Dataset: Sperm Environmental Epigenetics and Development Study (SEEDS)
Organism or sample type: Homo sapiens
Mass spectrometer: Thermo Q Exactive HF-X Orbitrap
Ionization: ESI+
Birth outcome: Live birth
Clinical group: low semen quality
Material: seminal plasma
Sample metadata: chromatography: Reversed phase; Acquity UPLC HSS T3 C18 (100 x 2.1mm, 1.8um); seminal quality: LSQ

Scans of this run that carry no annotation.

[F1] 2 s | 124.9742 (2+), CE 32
79.0541 [32]
82.0652 [44]
88.9528 [29]
97.0079 [34]
97.0280 [79]
97.0403 [31]
108.0450 [34]
111.0234 [100]
124.9745 [86]
133.9800 [29]

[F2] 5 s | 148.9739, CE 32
55.9347 [30]
72.9370 [14]
84.9600 [60]
105.9349 [100]
106.9921 [38]
111.0233 [69]
121.0276 [97]
121.0643 [18]
123.9456 [27]
125.0027 [36]

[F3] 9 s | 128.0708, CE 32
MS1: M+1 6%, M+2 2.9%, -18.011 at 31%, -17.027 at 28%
55.0546 [6]
57.0453 [13]
82.0652 [100]
84.0812 [11]
85.0842 [9]
86.0602 [11]
100.0758 [16]
110.0601 [6]
112.1122 [7]
128.0686 [78]

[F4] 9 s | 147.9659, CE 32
53.9395 [36]
84.9596 [35]
90.9470 [19]
103.9397 [100]
111.0231 [33]
120.0563 [23]
121.9501 [44]
129.9469 [23]
130.0283 [44]
133.9418 [18]

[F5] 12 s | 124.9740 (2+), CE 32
79.0543 [38]
82.0652 [55]
88.9527 [45]
89.9401 [36]
97.0074 [37]
97.0278 [69]
108.0444 [44]
111.0236 [93]
124.9738 [100]
133.9795 [45]

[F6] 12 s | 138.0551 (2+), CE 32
91.9416 [21]
92.9485 [13]
95.0502 [19]
95.0860 [8]
96.0443 [9]
110.0617 [22]
111.0089 [9]
121.0287 [43]
128.9887 [11]
138.0538 [100]

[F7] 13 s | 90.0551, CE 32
57.0574 [1]
70.0655 [5]
71.9296 [6]
71.9518 [2]
72.0809 [100]
72.9373 [37]
73.0470 [1]
90.0549 [2]

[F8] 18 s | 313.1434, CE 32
91.0544 [71]
103.1134 [9]
149.0238 [39]
274.7858 [9]
281.0531 [15]
283.0334 [17]
297.0438 [12]
299.0619 [100]

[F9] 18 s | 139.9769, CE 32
53.0003 [3]
74.0965 [100]
94.0645 [4]
96.0784 [23]
112.0760 [3]
114.0893 [16]
116.9672 [3]
122.0614 [3]
129.9853 [4]
130.9825 [10]

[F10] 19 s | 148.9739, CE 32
55.9347 [33]
71.9290 [15]
78.9968 [14]
84.9597 [69]
105.9349 [86]
106.9918 [38]
111.0232 [68]
121.0276 [100]
123.9459 [23]
125.0027 [37]

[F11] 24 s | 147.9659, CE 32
53.9395 [36]
69.9340 [32]
84.9595 [55]
88.9520 [21]
102.0908 [24]
103.9400 [100]
111.0228 [24]
121.0287 [24]
121.9500 [40]
130.0287 [38]

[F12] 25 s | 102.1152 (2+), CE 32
57.0576 [22]
58.0654 [38]
71.0731 [100]
71.5749 [11]
72.0809 [50]
84.0807 [18]
84.9597 [10]
85.0887 [44]
85.5903 [6]
112.1121 [39]

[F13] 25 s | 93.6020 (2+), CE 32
57.0576 [40]
57.5592 [3]
58.0654 [18]
70.0652 [8]
71.0731 [100]
71.5748 [7]
72.0808 [27]
84.0809 [18]
85.0888 [15]
112.1122 [43]

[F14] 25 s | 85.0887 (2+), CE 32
55.0546 [10]
56.0499 [12]
57.0576 [66]
58.0655 [7]
70.0652 [44]
71.0731 [100]
71.5744 [6]
71.9521 [22]
85.0885 [7]
112.1123 [46]

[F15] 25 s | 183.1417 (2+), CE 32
58.0654 [42]
69.0335 [27]
84.0810 [54]
97.0285 [27]
98.0965 [64]
103.1236 [26]
112.1123 [100]
126.6073 [43]
129.1387 [62]
158.0808 [29]

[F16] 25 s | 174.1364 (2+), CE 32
58.0655 [36]
69.0337 [22]
72.0806 [20]
84.0808 [47]
86.0601 [17]
97.0283 [24]
98.0965 [63]
103.1236 [19]
112.1122 [100]
129.1389 [45]

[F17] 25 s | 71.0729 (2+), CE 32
55.0545 [100]
56.0498 [59]
57.0576 [91]
58.0654 [26]
67.0545 [15]
68.0496 [12]
71.0742 [21]
82.0652 [19]
84.0808 [88]
112.1121 [37]

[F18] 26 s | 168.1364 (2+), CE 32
71.9293 [13]
72.9371 [14]
89.9398 [14]
90.9477 [10]
105.9348 [100]
112.1122 [11]
117.9348 [21]
123.9453 [20]
131.9502 [12]
149.9611 [80]

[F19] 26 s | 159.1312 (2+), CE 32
80.9452 [28]
98.0963 [14]
98.9555 [17]
112.1123 [15]
112.9713 [22]
116.9662 [45]
130.9819 [100]
141.0017 [15]
144.9975 [66]
156.9976 [26]

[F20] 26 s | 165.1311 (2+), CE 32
72.9373 [25]
74.9529 [37]
88.9321 [21]
90.9479 [62]
98.0964 [17]
104.9635 [50]
112.1122 [35]
118.9427 [100]
132.9583 [18]
136.9532 [45]

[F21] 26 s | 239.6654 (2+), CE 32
84.0809 [64]
98.0963 [31]
100.0757 [35]
112.0760 [46]
126.0917 [43]
139.1231 [88]
142.0859 [36]
157.1338 [83]
160.0970 [100]
163.1070 [39]

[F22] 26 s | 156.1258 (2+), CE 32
58.0654 [34]
69.0337 [28]
72.0807 [30]
84.0807 [62]
98.0968 [29]
112.1121 [100]
126.1153 [34]
128.0674 [24]
128.9864 [25]
147.6118 [31]

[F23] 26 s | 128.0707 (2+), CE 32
57.0451 [3]
58.0655 [7]
70.0656 [2]
72.0808 [13]
82.0652 [20]
84.0809 [21]
100.0755 [3]
112.0757 [2]
112.1122 [100]
128.0711 [19]

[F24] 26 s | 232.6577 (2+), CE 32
82.0651 [32]
112.0760 [34]
125.1076 [30]
126.0917 [59]
143.1180 [69]
160.0968 [100]
163.1081 [40]
183.9118 [34]
213.9224 [77]
218.9433 [35]

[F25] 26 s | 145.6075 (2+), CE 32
58.0654 [7]
72.0809 [100]
75.0916 [9]
84.0811 [5]
112.1121 [38]
129.1387 [24]
129.1598 [2]
153.6780 [1]
290.7711 [1]

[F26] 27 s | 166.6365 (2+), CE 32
58.0654 [41]
84.0444 [62]
84.0808 [48]
84.9597 [87]
85.0887 [44]
86.0601 [69]
112.1122 [100]
120.0814 [30]
129.1387 [65]
149.6101 [99]

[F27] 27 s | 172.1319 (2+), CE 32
61.0399 [58]
72.0808 [36]
80.9452 [53]
98.0965 [97]
103.1231 [54]
112.1140 [50]
116.9661 [62]
130.9820 [35]
159.0132 [100]
159.9846 [44]

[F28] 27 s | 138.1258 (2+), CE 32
58.0654 [100]
71.0732 [19]
72.0809 [41]
84.0808 [47]
85.0887 [39]
96.0444 [32]
98.0965 [82]
112.1121 [90]
121.0278 [18]
130.0865 [21]

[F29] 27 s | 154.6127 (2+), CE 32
55.9348 [23]
72.0808 [27]
84.0808 [25]
90.9479 [40]
98.0964 [36]
107.9507 [27]
108.9594 [22]
112.1121 [38]
118.9427 [33]
135.9454 [100]

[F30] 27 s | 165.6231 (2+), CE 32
58.0653 [26]
72.9373 [25]
74.9528 [44]
84.0808 [40]
90.9480 [51]
98.0963 [42]
104.9635 [50]
112.1122 [85]
118.9428 [100]
136.9533 [35]

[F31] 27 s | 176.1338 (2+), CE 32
58.0653 [50]
69.0335 [71]
72.9376 [44]
74.0597 [53]
90.9480 [43]
98.0972 [42]
112.1122 [100]
129.1389 [52]
130.9790 [47]
147.9565 [66]

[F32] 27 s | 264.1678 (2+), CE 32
69.0338 [32]
84.0808 [62]
98.0968 [71]
112.1121 [27]
129.1389 [27]
158.0815 [40]
176.0917 [100]
186.1367 [36]
246.1557 [49]
255.1640 [25]

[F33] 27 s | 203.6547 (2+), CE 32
58.0653 [2]
72.0809 [2]
84.0807 [6]
110.0714 [3]
112.1121 [56]
113.1153 [3]
129.1035 [1]
129.1387 [100]
130.1420 [5]
152.5800 [2]

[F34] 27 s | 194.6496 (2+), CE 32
58.0653 [36]
84.0443 [35]
84.0806 [68]
98.0963 [27]
112.1121 [100]
126.0553 [56]
129.1384 [59]
132.6070 [28]
147.1204 [30]
176.9836 [48]

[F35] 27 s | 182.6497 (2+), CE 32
58.0655 [39]
69.0336 [24]
84.0808 [47]
98.0965 [60]
103.1229 [25]
112.1121 [100]
126.6070 [35]
129.1389 [61]
147.6124 [27]
156.6180 [22]

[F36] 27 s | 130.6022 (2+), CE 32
58.0654 [7]
72.0810 [9]
73.0846 [7]
84.0444 [13]
84.0809 [18]
84.9597 [33]
85.0843 [10]
102.9687 [4]
112.1123 [9]
113.1157 [100]

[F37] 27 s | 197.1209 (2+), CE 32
58.0657 [34]
72.0809 [43]
84.0806 [56]
106.5916 [100]
110.0719 [28]
112.1122 [78]
129.0186 [40]
129.1387 [57]
155.1174 [40]
214.9311 [29]

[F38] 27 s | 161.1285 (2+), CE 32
56.9651 [14]
72.0810 [14]
84.9598 [100]
98.9596 [39]
103.9391 [12]
112.1122 [14]
133.0167 [21]
143.6102 [14]
146.9941 [14]
147.9569 [21]

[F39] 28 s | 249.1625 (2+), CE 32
60.0447 [23]
73.0285 [38]
84.0809 [100]
84.9595 [26]
98.0963 [20]
110.0716 [91]
129.1025 [51]
129.1377 [27]
174.9010 [36]
192.9111 [19]

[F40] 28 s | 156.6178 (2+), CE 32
69.0337 [31]
70.0652 [58]
72.0807 [30]
84.0808 [60]
98.0965 [39]
110.0720 [98]
112.1122 [100]
133.5919 [36]
139.1233 [30]
147.6125 [33]

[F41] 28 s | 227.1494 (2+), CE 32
84.0809 [37]
98.0966 [8]
112.1122 [24]
127.1231 [25]
129.1388 [45]
153.1386 [26]
183.9118 [16]
192.9802 [10]
210.9899 [19]
228.9990 [100]

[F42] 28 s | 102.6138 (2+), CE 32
57.0576 [21]
58.0654 [38]
71.0731 [100]
71.5747 [9]
72.0809 [48]
84.0809 [18]
84.9601 [10]
85.0887 [43]
112.1122 [38]
129.1389 [7]

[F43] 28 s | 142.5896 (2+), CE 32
67.0544 [7]
83.0423 [18]
84.0808 [33]
84.9439 [13]
98.9596 [25]
110.0714 [100]
111.0742 [10]
128.9339 [7]
130.0864 [8]
156.0765 [8]

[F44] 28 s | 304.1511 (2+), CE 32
84.0809 [51]
110.0715 [100]
129.1022 [38]
148.0598 [16]
167.0932 [14]
195.0877 [40]
230.6247 [38]
276.1547 [21]
304.1555 [78]
314.1367 [28]

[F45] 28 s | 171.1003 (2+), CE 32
84.0808 [100]
85.0845 [4]
110.0714 [29]
122.0712 [5]
156.0770 [33]
162.5869 [8]
167.0928 [14]
178.0611 [6]
195.0879 [19]
213.0984 [30]

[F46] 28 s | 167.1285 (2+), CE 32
84.0443 [25]
84.0808 [25]
84.9597 [100]
85.0887 [19]
86.0600 [28]
105.9350 [44]
112.1122 [42]
129.1388 [28]
149.6100 [39]
149.9614 [32]

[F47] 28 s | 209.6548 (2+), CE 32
84.0446 [27]
84.0809 [100]
112.1122 [29]
126.0552 [66]
127.1232 [20]
129.1389 [21]
138.0547 [20]
190.9485 [16]
227.0207 [22]
229.0026 [20]

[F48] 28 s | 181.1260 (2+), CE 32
58.0655 [75]
72.0808 [51]
84.0808 [61]
84.9598 [75]
98.0964 [100]
102.0550 [50]
105.9350 [77]
112.1122 [93]
149.9614 [82]
198.0757 [82]

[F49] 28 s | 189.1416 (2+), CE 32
72.0809 [62]
84.0809 [52]
98.9595 [91]
112.1122 [100]
126.9752 [39]
128.9335 [49]
129.0191 [49]
129.1387 [84]
152.0707 [41]
178.0515 [50]

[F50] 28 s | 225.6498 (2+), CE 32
84.0808 [30]
112.0762 [16]
129.1027 [15]
160.0960 [13]
207.0329 [56]
209.0265 [44]
211.0129 [19]
228.0422 [100]
229.0079 [100]
230.0014 [16]

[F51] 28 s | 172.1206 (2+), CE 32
72.0809 [49]
82.9470 [52]
84.0808 [95]
96.9628 [100]
98.0966 [92]
103.1231 [53]
112.1134 [45]
126.9368 [60]
144.9461 [31]
198.0761 [53]

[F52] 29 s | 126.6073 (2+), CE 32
64.9366 [11]
80.9315 [59]
82.9471 [93]
84.0446 [9]
84.0808 [23]
98.9420 [100]
108.9262 [10]
116.9527 [5]
123.0791 [5]
144.9476 [15]

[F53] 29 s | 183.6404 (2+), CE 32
58.0654 [36]
69.0333 [25]
84.0807 [53]
97.0284 [26]
98.0964 [60]
103.1234 [25]
112.1121 [100]
126.6074 [33]
129.1387 [59]
147.6132 [25]

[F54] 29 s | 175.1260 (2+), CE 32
84.0809 [22]
84.9436 [43]
98.0965 [23]
98.9596 [100]
100.9388 [26]
112.1123 [38]
128.9337 [58]
142.9495 [34]
146.9446 [20]
160.9602 [21]

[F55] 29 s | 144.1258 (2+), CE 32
82.9470 [35]
86.9428 [43]
98.9422 [30]
99.9609 [39]
100.9585 [100]
102.9377 [26]
117.0398 [53]
130.9328 [24]
135.0507 [27]
163.0456 [29]

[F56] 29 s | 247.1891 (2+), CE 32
84.0445 [40]
84.0809 [100]
110.0718 [33]
112.1124 [61]
129.1388 [79]
202.9209 [30]
218.9831 [34]
224.0920 [34]
232.9249 [43]
264.9206 [33]

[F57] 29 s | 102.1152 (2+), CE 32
57.0576 [22]
58.0654 [33]
70.0655 [5]
71.0730 [100]
71.5748 [9]
72.0808 [47]
84.0807 [17]
85.0886 [44]
112.1121 [38]
129.1392 [6]

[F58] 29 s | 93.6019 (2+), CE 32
57.0576 [41]
57.5593 [3]
58.0654 [16]
70.0654 [9]
71.0731 [100]
71.5753 [6]
72.0809 [26]
84.0809 [17]
85.0888 [14]
112.1122 [42]

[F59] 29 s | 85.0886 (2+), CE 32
55.0545 [12]
56.0502 [12]
57.0577 [65]
58.0656 [7]
70.0653 [48]
71.0732 [100]
71.5749 [6]
71.9523 [17]
85.0877 [8]
112.1123 [42]

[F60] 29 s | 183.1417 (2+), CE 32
58.0654 [45]
69.0340 [31]
72.0812 [26]
84.0809 [58]
98.0961 [68]
103.1236 [29]
112.1120 [100]
126.6074 [51]
129.1383 [80]
158.0819 [32]

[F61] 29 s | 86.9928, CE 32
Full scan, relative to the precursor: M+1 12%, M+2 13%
68.9823 [100]
69.0700 [2]
69.9834 [2]
86.9928 [34]

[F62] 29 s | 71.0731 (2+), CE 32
55.0545 [100]
56.0498 [57]
57.0576 [76]
58.0655 [22]
67.0544 [13]
68.0496 [11]
71.0740 [15]
82.0651 [16]
84.0809 [83]
112.1123 [32]

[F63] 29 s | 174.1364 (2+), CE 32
58.0655 [39]
69.0336 [24]
84.0810 [58]
97.0282 [23]
98.0963 [69]
98.9604 [21]
103.1237 [21]
112.1122 [100]
126.6080 [22]
129.1386 [51]

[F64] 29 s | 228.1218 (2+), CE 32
70.0289 [54]
84.0807 [60]
87.0552 [42]
88.0395 [100]
110.0715 [71]
156.0769 [98]
176.0923 [64]
211.0959 [37]
213.0988 [86]
219.6084 [59]

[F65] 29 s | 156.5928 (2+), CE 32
70.0653 [54]
84.0807 [14]
104.0656 [19]
110.0715 [100]
111.0782 [22]
112.0878 [15]
112.1122 [17]
127.0684 [14]
133.5903 [39]
175.1191 [10]

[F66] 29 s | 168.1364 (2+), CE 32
58.0655 [18]
84.0807 [23]
98.0966 [32]
105.9349 [100]
112.1124 [39]
117.9348 [20]
129.1391 [16]
131.9510 [14]
146.0812 [21]
149.9614 [71]

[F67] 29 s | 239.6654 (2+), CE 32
84.0809 [50]
98.0970 [26]
100.0756 [25]
112.0760 [46]
126.0916 [29]
139.1232 [85]
142.0865 [33]
157.1339 [75]
160.0971 [100]
163.1084 [34]

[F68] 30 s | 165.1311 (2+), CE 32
84.0810 [36]
86.9930 [35]
98.0965 [39]
101.0085 [51]
112.1122 [78]
114.9879 [50]
118.9428 [50]
119.0191 [83]
132.9982 [100]
147.0333 [42]

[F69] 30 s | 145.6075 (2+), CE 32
58.0654 [5]
62.2281 [1]
68.9824 [2]
72.0808 [100]
75.0919 [8]
82.1885 [1]
84.0811 [4]
100.9592 [2]
112.1121 [37]
129.1386 [23]

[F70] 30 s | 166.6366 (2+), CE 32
58.0654 [27]
70.0653 [31]
84.0445 [47]
84.0809 [40]
84.9598 [100]
85.0888 [31]
86.0601 [47]
112.1122 [75]
129.1389 [45]
149.6103 [57]

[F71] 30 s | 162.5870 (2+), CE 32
84.0809 [29]
84.9598 [21]
86.9428 [13]
99.9609 [18]
100.9584 [100]
102.9376 [9]
127.0239 [9]
144.9485 [24]
145.0348 [52]
156.0770 [11]

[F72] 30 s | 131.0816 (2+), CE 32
64.5630 [29]
78.5603 [58]
84.0808 [100]
84.9272 [16]
84.9597 [42]
86.9427 [22]
91.0523 [29]
101.5630 [60]
102.9377 [22]
129.1022 [36]

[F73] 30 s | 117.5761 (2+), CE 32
58.0656 [4]
60.0447 [50]
70.9797 [8]
72.0808 [33]
74.0962 [8]
84.0809 [100]
84.9598 [35]
85.0841 [6]
100.1121 [67]
130.0862 [30]

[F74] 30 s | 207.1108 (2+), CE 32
84.0446 [50]
84.0808 [60]
102.0551 [37]
110.0714 [100]
129.1024 [18]
130.0499 [37]
184.1078 [26]
207.1093 [28]
221.1412 [18]
249.1420 [17]

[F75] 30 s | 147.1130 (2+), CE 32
72.0810 [17]
73.0844 [19]
84.0809 [100]
101.5581 [3]
110.0718 [8]
113.1156 [12]
124.0694 [3]
130.0865 [54]
130.1419 [7]
147.1132 [6]

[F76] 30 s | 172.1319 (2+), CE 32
61.0399 [79]
72.0809 [64]
82.9471 [46]
84.0809 [100]
96.9628 [97]
98.0966 [53]
112.1122 [87]
126.9368 [53]
133.6026 [55]
198.0759 [75]

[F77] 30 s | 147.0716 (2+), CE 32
72.0808 [10]
73.0844 [10]
84.0809 [100]
86.9926 [1]
101.5582 [2]
110.0715 [4]
113.1155 [7]
129.1024 [2]
130.0865 [53]
130.1424 [4]

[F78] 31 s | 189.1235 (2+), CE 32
72.0808 [55]
84.0808 [77]
98.9596 [100]
112.1121 [77]
126.9756 [40]
128.9340 [57]
129.1387 [72]
142.9483 [34]
146.9440 [35]
160.9603 [39]

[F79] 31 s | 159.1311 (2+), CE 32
64.9365 [3]
82.9470 [14]
96.9627 [100]
98.9420 [9]
108.9263 [6]
110.9415 [3]
112.1125 [3]
126.9369 [8]
140.9524 [25]
144.9976 [2]

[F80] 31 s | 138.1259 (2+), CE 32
58.0654 [98]
72.0809 [73]
84.0448 [40]
84.0809 [86]
85.0885 [29]
86.0605 [23]
96.0445 [46]
98.0966 [74]
112.1122 [100]
130.0869 [35]

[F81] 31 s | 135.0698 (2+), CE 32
55.9345 [32]
70.9799 [90]
84.0806 [44]
84.9597 [100]
88.9523 [26]
88.9900 [68]
98.0969 [25]
107.0004 [41]
107.0492 [38]
116.9849 [25]

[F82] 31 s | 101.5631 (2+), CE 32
57.0576 [21]
58.0654 [34]
68.9823 [33]
71.0731 [100]
72.0808 [43]
84.0808 [50]
85.0887 [40]
86.9930 [9]
112.1123 [36]
129.1396 [6]

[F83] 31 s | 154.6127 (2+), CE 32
72.0808 [72]
82.9471 [71]
84.0807 [56]
98.0965 [43]
98.9419 [77]
105.0859 [29]
110.0717 [29]
112.1121 [44]
126.9369 [43]
135.9455 [100]

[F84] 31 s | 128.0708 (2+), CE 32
58.0654 [8]
72.0809 [7]
82.0652 [27]
82.9283 [15]
84.0809 [61]
84.9440 [26]
100.9389 [27]
112.1122 [100]
128.0700 [22]
146.9447 [6]

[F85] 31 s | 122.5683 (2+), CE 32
68.9825 [13]
81.0698 [26]
84.0811 [26]
86.9926 [20]
95.0491 [100]
105.0326 [11]
106.8193 [11]
124.0775 [13]

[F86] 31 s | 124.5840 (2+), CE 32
56.0497 [24]
74.0602 [25]
82.0650 [13]
84.0807 [100]
88.9526 [20]
96.0440 [20]
97.0281 [15]
109.1097 [14]
130.0870 [29]
140.0335 [16]

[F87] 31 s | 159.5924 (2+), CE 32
64.9368 [3]
82.9471 [13]
90.9768 [100]
96.9628 [90]
98.9421 [9]
100.0759 [3]
108.9261 [4]
110.9413 [2]
126.9367 [8]
140.9527 [20]

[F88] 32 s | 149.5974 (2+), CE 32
55.9349 [24]
72.9370 [22]
84.0812 [70]
84.9600 [30]
86.0880 [26]
105.9353 [60]
121.0290 [33]
123.0795 [46]
126.5942 [100]
132.0916 [54]

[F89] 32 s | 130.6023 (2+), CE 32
78.5603 [2]
84.0809 [100]
84.9600 [2]
85.0845 [7]
91.0528 [1]
101.5632 [2]
113.1159 [3]

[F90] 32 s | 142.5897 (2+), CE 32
83.0425 [18]
84.0810 [29]
84.9436 [18]
98.9596 [38]
100.9389 [10]
110.0714 [100]
111.0754 [11]
128.9344 [9]
130.0871 [8]
156.0778 [7]

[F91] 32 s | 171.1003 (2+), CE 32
84.0809 [100]
100.0748 [5]
110.0713 [31]
122.0715 [6]
156.0768 [32]
162.5871 [8]
167.0932 [14]
178.0600 [6]
195.0882 [17]
213.0982 [32]

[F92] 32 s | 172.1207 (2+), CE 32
61.0399 [34]
82.9469 [40]
84.0809 [66]
96.9628 [82]
112.1133 [46]
125.0892 [100]
126.9370 [44]
129.1386 [32]
133.6026 [81]
198.0768 [38]

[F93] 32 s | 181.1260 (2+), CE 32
58.0656 [33]
84.0812 [100]
84.9598 [41]
98.0969 [34]
100.9577 [24]
105.9355 [20]
112.1120 [34]
129.1381 [22]
149.9614 [22]
198.0769 [37]

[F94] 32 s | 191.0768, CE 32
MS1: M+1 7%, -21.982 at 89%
191.0769 [100]
191.1568 [1]

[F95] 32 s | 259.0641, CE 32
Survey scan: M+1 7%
122.9247 [20]
191.0769 [100]

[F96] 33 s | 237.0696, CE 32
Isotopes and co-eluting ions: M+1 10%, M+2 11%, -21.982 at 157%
90.9766 [17]
113.9661 [1]
132.9856 [2]
149.8638 [1]
218.9508 [2]
223.0616 [3]
237.0704 [100]

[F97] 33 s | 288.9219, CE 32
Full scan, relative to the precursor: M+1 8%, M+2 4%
90.9767 [100]
106.9509 [4]
220.9346 [51]
288.9222 [1]

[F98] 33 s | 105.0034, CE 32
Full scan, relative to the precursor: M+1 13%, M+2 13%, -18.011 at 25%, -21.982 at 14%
68.9823 [100]
86.9928 [55]
105.0031 [11]

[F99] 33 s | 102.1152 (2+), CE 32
57.0575 [7]
58.0655 [17]
71.0731 [42]
71.9518 [11]
72.0811 [18]
84.0808 [51]
84.9598 [100]
85.0284 [6]
85.0889 [19]
112.1127 [15]

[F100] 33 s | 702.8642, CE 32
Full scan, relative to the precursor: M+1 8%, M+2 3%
90.9768 [39]
158.9643 [42]
226.9516 [100]
294.9390 [6]
362.9264 [24]
430.9145 [7]
